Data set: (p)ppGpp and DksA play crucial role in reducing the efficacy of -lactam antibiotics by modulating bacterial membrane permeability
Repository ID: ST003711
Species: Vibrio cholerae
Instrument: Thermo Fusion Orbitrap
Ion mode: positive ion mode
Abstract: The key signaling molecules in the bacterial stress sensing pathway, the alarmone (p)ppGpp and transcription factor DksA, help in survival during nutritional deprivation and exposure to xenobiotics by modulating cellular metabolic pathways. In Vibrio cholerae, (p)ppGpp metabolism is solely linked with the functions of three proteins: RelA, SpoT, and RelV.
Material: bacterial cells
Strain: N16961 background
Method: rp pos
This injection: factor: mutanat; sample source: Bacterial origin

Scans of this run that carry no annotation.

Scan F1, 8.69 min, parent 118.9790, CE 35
1. 58.5007=9999
2. 61.7651=7812
3. 69.0703=7782
4. 70.3835=8466
5. 70.6837=7934
6. 110.5237=8930
7. 116.5109=9252

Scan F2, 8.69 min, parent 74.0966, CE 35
1. 50.2283=950
2. 50.4644=980
3. 51.7719=989
4. 53.4498=854
5. 56.6734=1006
6. 57.2018=903
7. 74.0968=9999

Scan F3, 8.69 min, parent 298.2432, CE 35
1. 53.9889=581
2. 60.9841=695
3. 75.0226=687
4. 88.0760=1505
5. 99.0356=675
6. 129.8429=619
7. 209.8155=640
8. 213.1105=3117
9. 247.0139=719
10. 298.2447=9999

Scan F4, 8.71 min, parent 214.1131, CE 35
1. 95.0493=294
2. 96.0832=237
3. 118.8893=244
4. 152.8178=305
5. 210.8020=290
6. 214.1138=9999

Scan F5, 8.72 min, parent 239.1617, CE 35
1. 67.8908=2119
2. 123.0445=2976
3. 126.1120=2384
4. 145.1586=1912
5. 157.9093=2205
6. 239.1621=9999

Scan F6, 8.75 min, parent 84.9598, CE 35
1. 51.0372=8866
2. 53.1108=8578
3. 53.6876=8236
4. 55.0247=9901
5. 60.7152=7602
6. 69.4733=8691
7. 69.8336=9999

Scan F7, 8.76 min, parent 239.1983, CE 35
1. 72.9700=789
2. 81.0701=1231
3. 95.0497=1047
4. 123.0444=1009
5. 123.0810=779
6. 143.9659=770
7. 171.7886=839
8. 225.0613=817
9. 239.1991=9999

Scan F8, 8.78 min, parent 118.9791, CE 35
1. 60.0672=9791
2. 61.9983=8954
3. 67.9937=9999
4. 76.0162=8856
5. 76.0879=8804
6. 84.0460=9864
7. 96.0437=9199
8. 105.9229=9729
9. 108.1481=9027
10. 114.1173=9178

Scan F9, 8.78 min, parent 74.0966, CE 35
1. 53.2326=908
2. 53.8416=861
3. 65.1751=878
4. 70.4914=810
5. 74.0968=9999

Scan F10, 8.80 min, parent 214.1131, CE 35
1. 95.0496=2173
2. 101.0847=1465
3. 141.0008=1629
4. 214.1138=9999

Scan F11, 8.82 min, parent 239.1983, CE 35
1. 105.0339=803
2. 119.0859=1057
3. 123.0443=2292
4. 123.0807=1118
5. 151.0761=922
6. 193.0766=875
7. 194.0608=898
8. 212.0705=809
9. 221.0713=920
10. 239.1990=9999

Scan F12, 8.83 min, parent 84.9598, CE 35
1. 50.1557=8920
2. 51.3422=8022
3. 53.5516=7714
4. 56.9340=8734
5. 69.0434=8774
6. 72.5201=9999
7. 74.0148=8349

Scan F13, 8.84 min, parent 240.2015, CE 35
1. 74.9818=5798
2. 76.9929=5424
3. 165.1960=5247
4. 217.1290=5303
5. 240.2019=9999

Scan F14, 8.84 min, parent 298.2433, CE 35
1. 62.9275=469
2. 81.9203=449
3. 100.9061=524
4. 239.7721=475
5. 242.8662=493
6. 246.9333=474
7. 298.2444=9999

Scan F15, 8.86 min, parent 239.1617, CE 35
1. 57.0700=1642
2. 67.0543=1728
3. 80.9482=1410
4. 105.0339=1950
5. 123.0444=4942
6. 123.0804=2224
7. 166.0655=1657
8. 198.1329=1552
9. 223.0627=1617
10. 239.1625=9999

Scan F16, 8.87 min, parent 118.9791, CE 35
1. 54.1373=7441
2. 55.6854=7538
3. 64.1934=8217
4. 68.1219=7436
5. 70.1353=8398
6. 72.0811=9384
7. 81.7793=7821
8. 84.7308=8700
9. 94.5126=8095
10. 100.2828=9999

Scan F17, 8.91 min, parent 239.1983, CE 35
1. 72.0437=952
2. 95.0856=936
3. 109.0652=815
4. 109.1016=1200
5. 123.0444=1145
6. 213.7532=858
7. 219.2433=752
8. 239.1988=9999

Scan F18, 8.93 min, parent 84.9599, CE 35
1. 50.9405=8080
2. 53.8906=8876
3. 57.9548=8363
4. 76.4186=9999
5. 76.4945=9530
6. 82.8842=9623

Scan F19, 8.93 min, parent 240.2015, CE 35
1. 58.7540=4292
2. 66.8814=4582
3. 87.1540=5356
4. 90.5408=5043
5. 103.8712=4631
6. 104.5748=5122
7. 107.8157=4560
8. 152.2955=4770
9. 221.6928=5263
10. 240.2027=9999

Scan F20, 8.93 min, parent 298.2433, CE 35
1. 88.0761=536
2. 126.0140=495
3. 295.0826=513
4. 298.2444=9999

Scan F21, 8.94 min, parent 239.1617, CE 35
1. 57.0702=1911
2. 67.0545=2481
3. 95.0856=2201
4. 109.1014=1635
5. 123.0442=2219
6. 239.1630=9999

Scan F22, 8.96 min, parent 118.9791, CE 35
1. 52.6073=9999
2. 55.1015=8832
3. 68.0562=8407
4. 69.0702=8588
5. 72.5850=9179
6. 91.1417=8139
7. 110.9395=7870
8. 114.2048=8915
9. 114.7482=8559

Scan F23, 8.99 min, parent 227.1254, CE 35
1. 64.0670=2198
2. 67.0546=2751
3. 84.9599=6972
4. 93.0703=2263
5. 95.0860=2817
6. 100.0060=2409
7. 109.1016=2373
8. 162.9733=2129
9. 222.0095=2075
10. 227.1258=9999

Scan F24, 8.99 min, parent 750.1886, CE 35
1. 78.0151=1850
2. 93.0883=1752
3. 107.0746=1899
4. 278.2648=1727
5. 292.9604=1786
6. 420.1937=1997
7. 463.4021=1907
8. 473.4777=1754
9. 513.1271=5898
10. 750.1902=9999

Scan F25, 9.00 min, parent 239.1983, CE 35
1. 81.0702=774
2. 91.0544=786
3. 155.1792=662
4. 239.1988=9999

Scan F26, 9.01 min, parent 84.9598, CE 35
1. 53.1010=8144
2. 57.1047=9906
3. 58.6905=9994
4. 64.5459=9999
5. 70.2854=8300
6. 71.3838=9140

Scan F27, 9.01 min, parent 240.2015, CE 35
1. 76.2909=4514
2. 105.6615=4379
3. 114.8423=5893
4. 116.5473=4751
5. 116.9726=4631
6. 119.3911=5390
7. 153.3651=5908
8. 163.2149=4377
9. 234.6072=4433
10. 240.2027=9999

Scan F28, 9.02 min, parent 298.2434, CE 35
1. 52.9648=391
2. 72.8991=427
3. 76.8831=465
4. 80.9483=545
5. 117.9060=429
6. 146.0080=507
7. 146.9165=505
8. 298.2443=9999

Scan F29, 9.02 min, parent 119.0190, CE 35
1. 56.7565=7997
2. 59.6532=6518
3. 66.4245=7870
4. 69.0702=9999
5. 70.9414=6723
6. 79.6800=7563
7. 80.0151=7875
8. 106.5913=7104
9. 107.6418=7060
10. 109.8077=7641

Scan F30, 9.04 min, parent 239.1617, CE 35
1. 67.0220=1896
2. 81.0701=1977
3. 83.0062=1542
4. 105.0340=2930
5. 107.0859=2372
6. 113.0604=1396
7. 115.9112=1819
8. 137.0159=1677
9. 146.0033=1535
10. 239.1625=9999

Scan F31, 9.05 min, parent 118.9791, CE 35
1. 50.0606=8461
2. 50.6978=8651
3. 61.5816=9999
4. 76.3960=7441
5. 88.3913=8344
6. 92.4485=9472
7. 113.3687=8002

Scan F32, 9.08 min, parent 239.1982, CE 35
1. 123.0440=807
2. 123.0922=691
3. 130.1010=660
4. 188.2382=633
5. 239.1991=9999

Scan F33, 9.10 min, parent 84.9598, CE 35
1. 55.7316=9125
2. 56.4451=9999
3. 73.9844=9223

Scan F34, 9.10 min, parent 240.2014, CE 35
1. 52.0268=3889
2. 127.9737=3261
3. 131.0860=5068
4. 158.0463=3464
5. 195.8668=3051
6. 240.2021=9999

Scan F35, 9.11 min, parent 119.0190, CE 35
1. 53.8669=8344
2. 62.4745=7968
3. 79.6419=9652
4. 87.0810=9999
5. 89.6107=7787

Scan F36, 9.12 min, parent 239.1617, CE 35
1. 54.0806=1501
2. 67.0544=1974
3. 81.0701=1984
4. 91.9135=1643
5. 137.0601=2147
6. 239.1626=9999

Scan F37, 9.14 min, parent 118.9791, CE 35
1. 58.4180=8236
2. 58.6011=8461
3. 66.2760=8769
4. 72.0810=9999
5. 83.3255=8007
6. 83.6066=7792
7. 88.4793=7724
8. 92.8252=7631
9. 105.0216=8422
10. 115.8197=8676

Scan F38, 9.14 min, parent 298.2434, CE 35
1. 59.9890=476
2. 95.9706=471
3. 100.1234=427
4. 298.2445=9999

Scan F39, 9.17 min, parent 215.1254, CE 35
1. 55.0545=682
2. 67.0546=755
3. 69.0701=662
4. 81.0703=957
5. 95.0858=1133
6. 149.9706=556
7. 149.9784=625
8. 154.8529=537
9. 215.1262=9999

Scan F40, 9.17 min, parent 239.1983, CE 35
1. 115.0201=718
2. 119.0861=887
3. 137.0604=709
4. 156.9319=655
5. 160.8539=696
6. 183.1740=873
7. 195.7712=595
8. 239.1993=9999

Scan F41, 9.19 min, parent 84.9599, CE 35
1. 63.6588=9999
2. 70.9826=9706

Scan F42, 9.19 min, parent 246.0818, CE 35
1. 78.9864=8007
2. 83.0860=8695
3. 138.9799=8554
4. 139.0186=9169
5. 227.1847=9999
6. 232.9659=8827

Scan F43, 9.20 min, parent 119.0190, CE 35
1. 69.9357=8329
2. 75.7213=8407
3. 81.6223=7807
4. 87.0985=7660
5. 91.0547=9931
6. 101.4381=9999
7. 105.3695=8461

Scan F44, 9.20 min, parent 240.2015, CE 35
1. 99.1333=6181
2. 117.0558=6679
3. 119.0103=7157
4. 204.0897=6552
5. 240.2023=9999

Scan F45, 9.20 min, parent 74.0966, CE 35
1. 74.0603=1415
2. 74.0969=9999

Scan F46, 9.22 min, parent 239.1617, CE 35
1. 50.8989=1370
2. 57.0700=1614
3. 68.9797=1390
4. 95.0857=1432
5. 239.1627=9999

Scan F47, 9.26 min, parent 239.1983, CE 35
1. 67.0543=633
2. 69.0701=1232
3. 79.9282=720
4. 95.0857=1027
5. 134.0970=632
6. 137.0604=667
7. 239.1990=9999

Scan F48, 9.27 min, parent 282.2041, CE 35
1. 134.0970=231
2. 250.1787=9999
3. 282.2054=3278

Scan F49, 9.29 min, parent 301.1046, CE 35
1. 58.0892=3916
2. 66.9272=3433
3. 83.0936=3495
4. 84.9599=6525
5. 119.0496=3766
6. 137.9796=3296
7. 159.1175=4894
8. 232.1255=3933
9. 255.0998=9999

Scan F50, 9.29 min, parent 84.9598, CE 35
1. 56.4945=9999
2. 66.8941=9311
3. 69.4251=9828

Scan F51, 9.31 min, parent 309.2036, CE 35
1. 51.8999=759
2. 71.9649=655
3. 130.1395=619
4. 175.1250=657
5. 309.2047=9999

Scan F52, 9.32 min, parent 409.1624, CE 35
1. 289.1053=68
2. 409.1638=9999

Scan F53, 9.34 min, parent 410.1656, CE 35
1. 51.0263=81
2. 58.0653=127
3. 60.9380=85
4. 60.9711=88
5. 70.9552=76
6. 82.9081=76
7. 212.1643=76
8. 244.7569=80
9. 410.1672=9999

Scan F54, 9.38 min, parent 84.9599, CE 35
1. 53.8278=8183
2. 64.5377=9599
3. 65.6279=8744
4. 73.5298=9789
5. 74.5003=9999

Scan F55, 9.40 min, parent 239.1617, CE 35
1. 123.0811=1695
2. 147.0666=1879
3. 193.1594=2364
4. 215.7916=1765
5. 217.7718=2217
6. 219.8293=1818
7. 239.1623=9999

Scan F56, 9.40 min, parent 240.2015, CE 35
1. 58.9046=9394
2. 74.9128=8481
3. 217.9821=9999
4. 240.2031=9403

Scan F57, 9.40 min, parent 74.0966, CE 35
1. 58.4084=844
2. 74.0968=9999

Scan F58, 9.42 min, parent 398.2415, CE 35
1. 398.2433=9999

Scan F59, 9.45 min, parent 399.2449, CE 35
1. 398.2433=2402
2. 399.2465=9999

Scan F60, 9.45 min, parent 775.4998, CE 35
1. 398.2431=6601
2. 399.2464=9999
3. 400.2491=4863

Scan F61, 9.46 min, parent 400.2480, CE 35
1. 399.2462=4646
2. 400.2491=9999
3. 400.7206=93

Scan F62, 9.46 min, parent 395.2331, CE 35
1. 57.0703=953
2. 275.1764=727
3. 276.1801=378
4. 302.1874=1150
5. 303.1910=736
6. 304.1941=431
7. 348.1605=340
8. 377.2643=6567
9. 378.2671=8627
10. 395.2346=9999

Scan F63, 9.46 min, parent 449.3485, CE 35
1. 74.0969=9999
2. 376.2607=738
3. 449.3502=594

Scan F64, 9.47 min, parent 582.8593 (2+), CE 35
1. 302.1875=311
2. 395.2344=9999
3. 395.7359=3613
4. 404.2396=502
5. 414.2077=450
6. 582.8615=630

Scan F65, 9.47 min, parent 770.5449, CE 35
1. 302.1874=732
2. 303.1909=461
3. 376.2610=6752
4. 377.2643=9999
5. 378.2671=4797
6. 394.2911=493
7. 395.2346=5966
8. 395.7362=1959
9. 414.2082=481
10. 582.8613=464

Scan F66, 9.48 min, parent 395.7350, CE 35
1. 57.0702=862
2. 275.1763=547
3. 302.1875=887
4. 303.1908=416
5. 304.1942=515
6. 348.1609=306
7. 377.2645=389
8. 378.2670=9999
9. 379.2697=1161
10. 395.7361=3962

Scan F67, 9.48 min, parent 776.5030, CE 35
1. 398.2430=4731
2. 399.2463=9999
3. 400.2492=8666
4. 401.2518=2951

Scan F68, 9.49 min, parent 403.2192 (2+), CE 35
1. 73.0472=1126
2. 237.0803=1014
3. 285.0110=1216
4. 302.1877=2440
5. 355.0711=2240
6. 376.2608=1791
7. 403.2209=9999
8. 430.1805=5707
9. 431.1840=1252
10. 448.1918=1129

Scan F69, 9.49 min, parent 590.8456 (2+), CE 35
1. 302.1871=879
2. 358.2493=402
3. 376.2608=648
4. 398.2429=7568
5. 399.2460=2274
6. 402.7251=361
7. 403.2207=9999
8. 403.7222=2961
9. 430.1804=2058
10. 448.1894=347

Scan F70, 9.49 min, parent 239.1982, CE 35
1. 54.9794=1142
2. 64.0336=1139
3. 75.0777=1271
4. 135.1773=1379
5. 161.8672=1317
6. 211.0013=1330
7. 239.1991=9999

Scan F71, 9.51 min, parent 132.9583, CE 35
1. 55.9867=760
2. 68.9826=5341
3. 73.0651=2451
4. 86.9932=9999
5. 87.8930=741
6. 90.9481=796
7. 101.0087=1488
8. 105.0038=8842
9. 118.8816=818
10. 119.0196=5029

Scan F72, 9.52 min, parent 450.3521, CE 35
1. 59.0828=231
2. 74.0968=9999
3. 75.1002=1689
4. 105.9810=207
5. 111.1341=257
6. 295.3625=217
7. 376.2607=472
8. 377.2646=601
9. 392.4344=230
10. 450.3537=668

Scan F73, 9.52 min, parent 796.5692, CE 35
1. 87.1064=257
2. 161.0985=237
3. 182.1548=233
4. 291.1734=226
5. 302.1874=351
6. 376.2608=9999
7. 398.2433=325
8. 421.3192=4057
9. 483.8357=234

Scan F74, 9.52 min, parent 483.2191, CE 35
1. 61.0061=315
2. 69.0701=360
3. 83.9962=330
4. 137.9449=318
5. 155.0453=343
6. 187.1529=312
7. 311.2595=1250
8. 321.2129=321
9. 398.2430=9999
10. 436.9486=335

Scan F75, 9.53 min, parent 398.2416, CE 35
1. 398.2431=9999

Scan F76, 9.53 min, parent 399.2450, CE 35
1. 398.2430=2378
2. 399.2463=9999

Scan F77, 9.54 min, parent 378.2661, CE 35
1. 57.0702=1787
2. 58.0735=794
3. 136.9315=1434
4. 154.9421=1404
5. 172.9525=676
6. 210.1325=651
7. 210.9682=1135
8. 303.1901=543
9. 304.1940=978
10. 378.2668=9999

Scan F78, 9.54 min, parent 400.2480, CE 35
1. 61.0709=188
2. 103.0707=220
3. 127.9627=188
4. 136.1163=209
5. 247.8981=203
6. 259.7286=175
7. 347.0639=181
8. 398.0033=207
9. 400.2492=9999

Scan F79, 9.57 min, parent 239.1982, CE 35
1. 57.0701=1228
2. 81.0702=1048
3. 99.9037=695
4. 116.1419=758
5. 119.0859=882
6. 123.0442=811
7. 133.1018=989
8. 165.1278=1830
9. 221.1183=793
10. 239.1991=9999

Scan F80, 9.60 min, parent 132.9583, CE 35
1. 68.9826=7382
2. 73.0650=3078
3. 86.9060=760
4. 86.9932=9960
5. 91.0243=1258
6. 101.0086=1368
7. 104.9636=760
8. 105.0038=9999
9. 119.0194=4646
10. 123.0143=1219

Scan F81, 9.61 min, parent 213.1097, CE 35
1. 50.8970=1343
2. 57.0701=2131
3. 67.0545=2068
4. 79.0547=1487
5. 84.9599=4936
6. 107.0858=1332
7. 213.1107=9999

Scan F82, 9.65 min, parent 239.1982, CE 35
1. 69.9990=862
2. 81.0701=1278
3. 143.1722=765
4. 172.0128=704
5. 179.1071=1504
6. 197.1983=991
7. 239.1989=9999

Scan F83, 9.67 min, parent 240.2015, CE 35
1. 53.9197=3684
2. 88.0871=4060
3. 98.1147=3100
4. 131.0504=3691
5. 183.1414=3471
6. 218.7766=4074
7. 240.2026=9999

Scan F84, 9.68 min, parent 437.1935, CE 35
1. 303.1210=91
2. 437.1953=9999

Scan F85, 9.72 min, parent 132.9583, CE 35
1. 60.9918=695
2. 68.9826=6313
3. 73.0650=2629
4. 85.8829=789
5. 86.9932=9657
6. 90.9478=770
7. 101.0087=929
8. 105.0038=9999
9. 119.0195=3974

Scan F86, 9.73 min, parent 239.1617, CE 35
1. 83.0860=314
2. 93.0703=644
3. 95.0860=438
4. 97.0528=400
5. 119.0857=510
6. 133.1012=491
7. 165.0716=348
8. 193.1592=731
9. 195.1598=369
10. 239.1626=9999

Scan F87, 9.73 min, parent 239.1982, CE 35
1. 81.0700=977
2. 93.0702=1054
3. 95.0857=964
4. 107.0860=714
5. 112.0141=646
6. 144.8313=614
7. 162.0809=695
8. 193.1587=658
9. 239.1992=9999

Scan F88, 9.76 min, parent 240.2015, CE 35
1. 72.9263=3151
2. 148.0693=3336
3. 173.1354=3452
4. 208.1147=3201
5. 208.8438=3489
6. 240.2029=9999

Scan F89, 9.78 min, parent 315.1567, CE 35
1. 55.0373=834
2. 62.0348=912
3. 86.0967=2373
4. 114.8569=848
5. 155.8134=936
6. 159.1958=860
7. 286.0205=952
8. 294.9321=801
9. 311.1865=927
10. 315.1578=9999

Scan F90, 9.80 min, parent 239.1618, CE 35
1. 53.8959=914
2. 57.0701=1007
3. 93.0703=1007
4. 126.0693=903
5. 126.0916=832
6. 239.1627=9999

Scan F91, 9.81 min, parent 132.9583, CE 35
1. 68.9826=7040
2. 73.0651=2077
3. 86.9932=9584
4. 88.0220=882
5. 91.0244=978
6. 101.0088=1810
7. 105.0038=9999
8. 110.9907=972
9. 119.0193=5898
10. 127.1308=878

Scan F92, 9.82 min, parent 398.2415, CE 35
1. 101.0780=127
2. 131.1487=122
3. 149.9790=161
4. 149.9987=128
5. 157.1536=147
6. 222.2500=124
7. 232.1234=136
8. 252.9111=138
9. 365.2926=133
10. 398.2430=9999

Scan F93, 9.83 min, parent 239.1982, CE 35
1. 56.0839=711
2. 58.0790=716
3. 59.9987=842
4. 65.9684=882
5. 81.9522=690
6. 147.1175=804
7. 150.8718=754
8. 188.0797=715
9. 194.1629=778
10. 239.1990=9999

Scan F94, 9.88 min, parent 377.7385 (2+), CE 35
1. 136.9317=2688
2. 154.9423=1899
3. 172.9529=892
4. 192.9583=1553
5. 210.9688=2278
6. 447.1837=792
7. 457.2042=4941
8. 458.2079=1319
9. 475.2152=9999
10. 476.2181=2346

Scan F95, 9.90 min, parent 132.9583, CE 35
1. 64.0664=668
2. 68.9826=6567
3. 73.0651=2339
4. 86.9931=9999
5. 101.0088=1711
6. 105.0036=8124
7. 119.0195=5556

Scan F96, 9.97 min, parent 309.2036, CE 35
1. 72.0446=1094
2. 84.9601=662
3. 87.0488=425
4. 158.0548=508
5. 162.8954=447
6. 173.9342=491
7. 215.8961=535
8. 221.1180=482
9. 221.1516=479
10. 309.2048=9999

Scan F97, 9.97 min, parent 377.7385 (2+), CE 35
1. 136.9317=2680
2. 154.9422=2641
3. 192.9582=1150
4. 210.9686=2617
5. 228.9790=866
6. 321.2112=1179
7. 457.2040=5908
8. 458.2097=1163
9. 475.2149=9999
10. 476.2186=1753

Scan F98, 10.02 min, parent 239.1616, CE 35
1. 69.0859=1436
2. 95.0858=1324
3. 102.0272=1251
4. 156.0805=1167
5. 179.0944=1340
6. 239.1628=9999

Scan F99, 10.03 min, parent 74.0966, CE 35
1. 51.7327=441
2. 58.3891=460
3. 61.3965=439
4. 74.0968=9999

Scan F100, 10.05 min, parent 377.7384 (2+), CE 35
1. 136.9317=2411
2. 154.9422=2362
3. 172.9526=915
4. 192.9584=1402
5. 210.9683=2430
6. 321.2112=1477
7. 457.2038=5742
8. 458.2076=1283
9. 475.2149=9999
10. 476.2188=2499

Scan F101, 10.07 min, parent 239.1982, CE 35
1. 67.0545=779
2. 81.0703=637
3. 89.0524=625
4. 95.0861=984
5. 97.8541=735
6. 109.1015=675
7. 121.1016=729
8. 122.0520=656
9. 239.1990=9999

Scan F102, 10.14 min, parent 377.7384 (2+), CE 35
1. 136.9317=3032
2. 154.9421=2468
3. 173.5481=1146
4. 192.9579=1139
5. 210.9684=2159
6. 321.2115=1070
7. 457.2043=6103
8. 458.2085=1056
9. 475.2152=9999
10. 476.2179=2469

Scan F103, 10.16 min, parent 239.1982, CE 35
1. 50.0086=942
2. 81.0701=1223
3. 83.0765=856
4. 91.0547=1034
5. 119.0861=1925
6. 125.9630=998
7. 216.9177=1037
8. 239.1988=9999

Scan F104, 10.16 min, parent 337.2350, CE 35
1. 109.1014=488
2. 152.8385=566
3. 173.9453=585
4. 337.2362=9999

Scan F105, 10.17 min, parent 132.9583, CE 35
1. 68.9826=6674
2. 73.0650=2959
3. 85.0469=711
4. 86.9931=9281
5. 91.0243=1283
6. 101.0087=1621
7. 105.0038=9999
8. 119.0195=5976

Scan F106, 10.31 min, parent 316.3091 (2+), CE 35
1. 58.0655=7807
2. 140.1440=3298
3. 316.3103=2458
4. 377.3390=356
5. 394.3676=348
6. 433.4037=402
7. 436.4134=564
8. 450.4297=952
9. 492.4768=9999
10. 493.4799=3061

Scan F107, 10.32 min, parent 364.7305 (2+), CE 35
1. 136.9316=5473
2. 154.9423=4589
3. 172.9529=2246
4. 192.9583=1887
5. 210.9688=4118
6. 431.1884=3652
7. 447.1847=1892
8. 449.1995=9999
9. 450.2025=2180
10. 685.4147=3935

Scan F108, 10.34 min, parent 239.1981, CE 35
1. 53.0586=1000
2. 57.0701=996
3. 74.9251=948
4. 81.0702=1338
5. 95.0859=1286
6. 109.9486=969
7. 239.1992=9999

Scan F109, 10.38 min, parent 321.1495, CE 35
1. 62.9682=9999
2. 64.0732=8876
3. 93.9578=9457
4. 128.8866=9647
5. 152.8466=9535

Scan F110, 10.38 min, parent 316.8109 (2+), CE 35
1. 58.0655=8222
2. 140.1440=3239
3. 316.8120=1195
4. 377.3400=424
5. 433.4033=465
6. 436.4138=630
7. 450.4295=870
8. 492.4767=9999
9. 493.4799=3462
10. 494.4833=545

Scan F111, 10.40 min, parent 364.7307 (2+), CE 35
1. 136.9317=6000
2. 154.9424=4646
3. 172.9530=2326
4. 192.9578=2612
5. 210.9688=3650
6. 431.1888=3444
7. 449.1995=9999
8. 450.2032=2336
9. 685.4144=4360
10. 686.4198=1605

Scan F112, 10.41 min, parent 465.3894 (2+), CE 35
1. 58.0655=3642
2. 140.1439=1937
3. 311.2592=500
4. 316.3103=9999
5. 316.8120=3723
6. 355.1261=280
7. 373.1371=561
8. 436.4147=358
9. 492.4766=8456
10. 493.4802=2101

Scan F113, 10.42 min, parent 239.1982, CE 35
1. 55.8985=754
2. 55.9673=819
3. 57.0700=837
4. 117.8436=839
5. 133.0096=987
6. 151.8754=942
7. 152.9438=796
8. 239.1989=9999

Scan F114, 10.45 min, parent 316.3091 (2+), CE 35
1. 58.0655=6850
2. 140.1440=2912
3. 316.3104=2380
4. 377.3397=477
5. 394.3670=402
6. 433.4031=463
7. 436.4146=596
8. 450.4296=932
9. 492.4767=9999
10. 493.4798=2790

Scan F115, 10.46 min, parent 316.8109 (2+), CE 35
1. 58.0655=8749
2. 140.1440=3159
3. 316.8118=1207
4. 377.3397=463
5. 394.3667=433
6. 436.4143=630
7. 450.4297=954
8. 492.4768=9999
9. 493.4799=3557
10. 494.4832=535

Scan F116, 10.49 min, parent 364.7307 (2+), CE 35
1. 136.9317=5634
2. 154.9422=4934
3. 172.9532=2051
4. 192.9580=2239
5. 210.9686=4209
6. 431.1883=3237
7. 449.1992=9999
8. 450.2029=1913
9. 685.4141=4668
10. 686.4191=1744

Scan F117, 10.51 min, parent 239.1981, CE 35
1. 68.9897=869
2. 71.1040=795
3. 110.0568=858
4. 119.9856=786
5. 149.9657=794
6. 151.8045=803
7. 239.1989=9999

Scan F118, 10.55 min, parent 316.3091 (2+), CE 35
1. 58.0655=7948
2. 140.1439=3056
3. 316.3101=2746
4. 377.3399=387
5. 394.3666=424
6. 433.4029=391
7. 436.4137=651
8. 450.4297=799
9. 492.4765=9999
10. 493.4796=2929
